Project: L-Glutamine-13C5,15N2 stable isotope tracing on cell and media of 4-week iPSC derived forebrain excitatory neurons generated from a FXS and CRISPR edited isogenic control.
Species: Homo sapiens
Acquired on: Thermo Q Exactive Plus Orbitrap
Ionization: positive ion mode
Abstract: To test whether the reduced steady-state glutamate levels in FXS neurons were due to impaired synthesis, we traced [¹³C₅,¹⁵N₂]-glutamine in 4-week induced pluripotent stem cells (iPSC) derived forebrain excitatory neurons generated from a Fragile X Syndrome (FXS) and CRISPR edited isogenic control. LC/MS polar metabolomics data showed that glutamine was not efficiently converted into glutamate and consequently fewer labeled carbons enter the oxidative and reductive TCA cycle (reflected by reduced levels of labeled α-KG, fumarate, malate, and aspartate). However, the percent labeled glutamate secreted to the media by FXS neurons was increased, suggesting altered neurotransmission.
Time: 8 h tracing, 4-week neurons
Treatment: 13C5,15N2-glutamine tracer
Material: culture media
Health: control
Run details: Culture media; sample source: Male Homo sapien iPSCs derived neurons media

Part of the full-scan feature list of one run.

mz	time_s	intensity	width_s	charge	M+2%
73.085	480	2.1e5	20	-	-
405.209	480	1.9e5	9	-	-
204.087	480	1.9e5	10	-	-
198.051	481	6.2e5	26	-	-
126.022	481	5.8e5	11	-	-
133.054	481	5.6e5	40	-	-
87.049	481	3.7e5	11	-	-
151.077	481	3.4e5	21	-	-
329.149	481	1.8e5	19	-	-
146.980	483	3.8e5	58	-	-
174.087	483	2.2e5	16	-	-
134.063	483	2.2e5	37	-	-
307.167	483	2.2e5	16	-	-
260.072	483	1.9e5	10	-	-
161.094	483	1.5e5	19	-	-
90.063	483	1.3e5	10	-	-
199.108	483	1.2e5	7	-	-
157.080	484	6.9e5	40	-	-
154.100	484	3.9e5	21	-	-
89.042	484	3.6e5	20	-	-
126.066	484	1.9e5	33	-	-
193.134	484	1.9e5	11	-	-
111.075	484	1.7e5	28	-	-
540.167	484	1.6e5	16	-	-
102.068	484	1.3e5	14	-	-
115.088	485	5.0e5	34	-	-
212.090	485	1.6e5	11	-	-
232.064	485	1.3e5	9	-	-
154.096	487	7.0e5	21	-	-
139.123	487	6.9e5	402	-	-
686.098	487	5.4e5	33	-	-
136.081	487	2.5e5	14	-	-
177.087	487	2.4e5	14	-	-
137.070	487	2.3e5	21	-	-
73.790	487	2.1e5	28	-	-
345.213	487	1.8e5	20	-	-
236.073	487	1.6e5	11	-	-
244.166	487	1.6e5	17	-	-
600.284	487	1.6e5	16	-	-
89.059	487	1.5e5	10	-	-
